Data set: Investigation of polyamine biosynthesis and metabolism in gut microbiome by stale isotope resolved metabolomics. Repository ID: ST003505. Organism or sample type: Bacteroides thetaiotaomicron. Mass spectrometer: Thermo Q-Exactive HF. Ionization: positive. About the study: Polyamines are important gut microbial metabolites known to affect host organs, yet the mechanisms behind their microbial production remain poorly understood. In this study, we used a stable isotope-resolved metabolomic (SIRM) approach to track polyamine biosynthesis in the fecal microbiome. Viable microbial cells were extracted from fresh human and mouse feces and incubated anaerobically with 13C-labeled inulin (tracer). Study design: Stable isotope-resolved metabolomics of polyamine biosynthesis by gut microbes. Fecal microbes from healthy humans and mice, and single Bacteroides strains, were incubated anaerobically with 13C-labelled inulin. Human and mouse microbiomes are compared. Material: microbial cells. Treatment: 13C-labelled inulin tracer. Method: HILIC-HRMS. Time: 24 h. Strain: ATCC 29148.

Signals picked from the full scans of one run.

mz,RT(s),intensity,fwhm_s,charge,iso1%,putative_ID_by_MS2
460.269,116,7.2e6,14,1,29,
430.243,117,1.4e7,17,1,24,
418.243,118,1.0e7,14,1,22,C20H36NO8+
243.183,120,9.4e6,13,2,30,
390.212,120,4.4e6,11,1,20,C18H32NO8+
316.212,121,3.7e7,9,1,17,
244.191,122,6.6e6,6,1,13,C13H26NO3+
245.186,124,4.2e6,6,1,12,
229.155,127,1.1e7,10,1,12,
231.170,127,7.6e6,9,1,11,
189.123,128,1.3e7,10,1,9,
215.139,128,1.0e7,11,1,11,C10H19N2O3+
175.108,128,6.4e6,16,1,9,
229.118,128,5.3e6,10,1,9,
203.139,128,4.9e6,9,1,12,
246.145,128,3.7e6,10,1,12,C10H20N3O4+
286.176,128,3.6e6,9,1,15,
247.129,128,3.4e6,13,-,-,
219.134,129,6.3e6,11,-,-,
243.134,129,5.1e6,9,1,12,C11H19N2O4+
130.050,133,1.2e7,4,-,-,
244.129,134,4.1e6,20,-,-,
230.113,136,4.6e6,22,-,-,C9H16N3O4+
130.050,137,2.1e7,3,-,-,
279.159,137,7.5e6,26,1,17,
211.144,137,4.3e6,11,1,11,
161.092,137,4.2e6,15,1,7,C6H13N2O3+
376.342,137,3.5e6,17,1,27,C21H46NO4+
130.050,141,1.9e7,4,1,6,
235.119,141,2.2e7,14,1,11,C11H15N4O2+
102.128,141,1.0e7,9,-,-,
282.279,141,9.4e6,39,1,20,
176.092,141,6.6e6,20,1,8,C7H14NO4+
228.196,141,6.6e6,42,-,-,C13H26NO2+
199.108,141,6.5e6,13,1,10,
251.150,141,5.1e6,12,1,13,
147.076,141,4.4e6,19,-,-,C5H11N2O3+
245.128,141,4.3e6,26,1,18,
187.108,141,4.1e6,17,-,-,C8H15N2O3+
130.050,143,1.8e7,2,-,-,
130.050,145,1.4e7,5,-,-,
130.050,150,9.3e6,6,-,-,
120.081,150,8.5e6,3,1,8,
166.086,151,6.4e7,10,1,10,
104.071,151,3.7e6,35,-,-,
102.128,152,1.6e7,18,1,6,
212.095,152,8.9e6,38,1,14,
86.097,154,6.2e6,3,-,-,
118.086,154,6.1e6,10,-,-,
209.103,154,5.9e6,15,1,11,C9H13N4O2+
120.081,156,5.0e6,6,-,-,
118.086,159,7.0e6,5,-,-,
86.097,160,1.0e7,18,-,-,
88.076,160,6.5e6,10,-,-,
132.102,160,8.3e7,20,1,7,C6H14NO2+
150.058,160,4.3e6,31,1,8,Methionine; C5H11NO2S [M+H]+
469.436,160,3.8e6,30,1,34,
102.128,164,1.4e7,7,-,-,
88.076,170,6.0e6,8,-,-,
132.102,176,6.2e7,14,-,-,
102.128,176,1.2e7,8,-,-,
229.155,176,6.2e6,12,1,12,
189.123,177,7.2e6,11,1,10,
148.060,177,4.8e6,36,1,7,glutamic acid; C5H9NO4 [M+H]+
219.134,178,3.6e6,12,1,12,
215.139,180,9.0e6,14,1,12,C10H19N2O3+
169.097,181,5.8e6,18,1,9,C8H13N2O2+
102.128,182,1.2e7,8,-,-,
118.086,182,9.2e6,16,-,-,
155.081,182,8.3e6,19,-,-,C7H11N2O2+
258.110,182,6.9e6,32,-,-,C8H21NO6P+
330.336,182,6.4e6,59,1,24,C20H44NO2+
199.108,182,5.8e6,17,1,10,
302.305,182,4.5e6,74,1,18,C18H40NO2+
162.112,182,4.3e6,26,-,-,C7H16NO3+
235.119,182,1.3e7,28,-,-,C11H15N4O2+
102.128,194,9.7e6,11,-,-,
118.086,194,5.6e6,9,-,-,
338.341,197,3.5e7,76,1,24,C22H44NO+
88.076,199,8.5e6,5,-,-,
383.399,202,9.9e6,23,1,25,
88.076,202,9.2e6,3,-,-,
118.086,202,4.4e6,2,-,-,
102.128,205,1.1e7,20,-,-,
118.086,205,4.0e6,4,-,-,
88.076,211,1.1e7,8,-,-,
100.076,216,1.4e7,107,-,-,
88.076,219,1.3e7,12,-,-,
102.128,224,5.2e6,7,-,-,
163.133,225,1.2e7,42,-,-,
274.274,225,8.4e6,29,-,-,
102.128,231,4.1e6,4,-,-,
114.092,233,3.7e6,5,-,-,C6H12NO+
231.170,237,1.3e7,14,1,12,ValylIsoleucine; C11H22N2O3 [M+H]+
114.092,237,4.1e6,5,-,-,
272.185,243,7.0e7,10,1,16,C14H26NO4+
221.170,243,1.5e7,11,2,28,
218.211,243,5.4e6,10,1,15,
249.126,243,3.6e6,7,1,9,
246.206,244,1.3e7,9,1,15,
217.154,245,9.0e6,6,1,11,
248.222,246,1.5e8,6,1,14,C13H30NO3+
202.180,247,1.7e8,4,1,12,
203.139,247,2.3e7,4,1,10,
286.176,247,1.3e7,6,1,13,C13H24N3O4+
233.149,247,1.2e7,4,1,11,
263.139,247,7.6e6,5,1,20,
333.155,247,5.3e6,8,1,21,
366.213,247,5.1e6,6,1,17,
290.171,247,4.5e6,5,1,12,C12H24N3O5+
345.213,247,3.5e6,4,1,13,
285.134,247,3.4e6,6,-,-,
189.123,248,7.4e7,4,1,9,
229.154,248,4.8e7,4,1,13,
175.108,248,3.5e7,5,1,7,
120.081,248,2.9e7,3,1,8,C8H10N+
251.150,248,2.7e7,6,1,12,C12H19N4O2+
219.134,248,2.6e7,4,1,10,C9H19N2O4+
262.118,248,1.3e7,9,1,15,C13H16N3O3+
246.145,248,1.2e7,9,1,12,
260.160,248,9.9e6,6,1,16,
223.107,248,8.4e6,4,1,12,Glycyl-L-phenylalanine; C11H14N2O3 [M+H]+
247.111,248,5.4e6,5,-,-,
205.118,248,4.8e6,4,1,12,
86.097,248,3.5e6,5,-,-,
235.119,248,1.2e8,5,1,13,
215.139,248,6.5e7,4,1,11,C10H19N2O3+
237.134,248,1.7e7,6,1,13,
102.128,248,4.4e6,13,-,-,
212.103,249,2.5e7,6,1,12,C9H14N3O3+
118.086,249,9.6e6,4,1,7,
88.076,249,7.9e6,20,-,-,
298.097,249,3.4e6,6,-,-,5'-methylthioadenosine; C11H15N5O3S [M+H]+
100.076,249,9.7e6,7,-,-,
269.161,249,8.7e6,6,1,12,
272.160,249,7.7e6,8,1,13,
343.197,249,5.5e6,8,1,15,C15H27N4O5+
276.134,249,4.9e6,6,1,17,
255.145,250,5.1e6,10,1,12,
294.154,253,9.8e6,10,1,15,
328.139,253,6.0e6,8,1,15,
120.081,257,1.7e7,6,-,-,C8H10N+
232.129,258,3.5e6,14,-,-,C9H18N3O4+
244.129,259,3.9e6,24,-,-,C10H18N3O4+
130.050,260,1.2e7,4,-,-,
120.081,262,1.5e7,3,-,-,C8H10N+
161.092,264,9.4e6,31,-,-,C6H13N2O3+
100.076,264,7.7e6,24,-,-,
187.108,264,5.2e6,20,1,9,C8H15N2O3+
120.081,267,2.0e7,6,-,-,C8H10N+
268.104,267,1.6e7,14,1,11,
191.103,267,3.4e6,20,-,-,
130.050,269,1.8e7,9,1,6,
130.050,271,1.8e7,7,-,-,
86.097,273,3.8e6,3,-,-,
118.086,277,4.4e6,8,-,-,
209.103,280,5.0e7,14,1,9,C9H13N4O2+
120.081,280,1.9e7,12,-,-,C8H10N+
136.062,281,1.8e7,11,1,6,
338.341,281,1.4e7,74,1,24,C22H44NO+
88.076,283,5.7e6,4,-,-,
86.097,283,4.3e6,5,-,-,
230.113,284,1.4e7,43,-,-,C9H16N3O4+
114.066,284,9.3e7,5,-,-,
118.087,284,3.5e6,3,-,-,
100.076,287,6.9e6,6,-,-,
88.076,287,6.7e6,8,-,-,C4H10NO+
114.066,289,1.6e8,8,1,0,
120.081,289,2.8e7,7,-,-,C8H10N+
203.183,289,5.6e6,28,1,5,
451.400,289,4.3e6,14,1,27,
161.092,289,4.0e6,9,-,-,C6H13N2O3+
100.076,291,7.3e6,2,-,-,
202.180,291,4.3e7,30,-,-,4-Hydroxy-1-(2-hydroxyethyl)-2;2;6;6-tetramethylpiperidine; C11H23NO2 [M+H]+
227.125,291,2.4e7,11,-,-,C8H15N6O2+
115.070,291,6.9e6,15,1,3,
120.081,295,4.6e7,16,-,-,C8H10N+
100.076,295,8.0e6,4,-,-,
217.118,295,7.9e6,30,-,-,C9H17N2O4+
86.097,295,6.9e6,12,-,-,
88.076,295,6.7e6,8,-,-,C4H10NO+
227.114,295,3.9e6,47,-,-,C9H15N4O3+
121.084,297,3.5e6,5,1,5,
121.084,300,3.6e6,11,-,-,
166.086,302,3.2e8,27,1,11,C9H12NO2+
86.097,302,9.1e6,5,-,-,
100.076,302,7.1e6,4,-,-,
503.420,302,4.7e6,27,-,-,C31H55N2O3+
118.086,302,4.4e6,7,-,-,
100.076,306,6.8e6,5,-,-,
88.076,307,5.9e6,8,-,-,
118.086,309,5.6e6,7,-,-,
132.102,309,1.0e8,13,-,-,C6H14NO2+
187.108,309,1.7e7,15,1,10,C8H15N2O3+
137.046,310,4.9e7,4,1,7,
114.066,311,1.1e7,5,-,-,
302.124,312,1.4e7,12,-,-,
86.097,312,1.2e7,7,-,-,
137.046,315,8.2e7,12,1,6,
120.081,315,1.4e7,5,-,-,C8H10N+
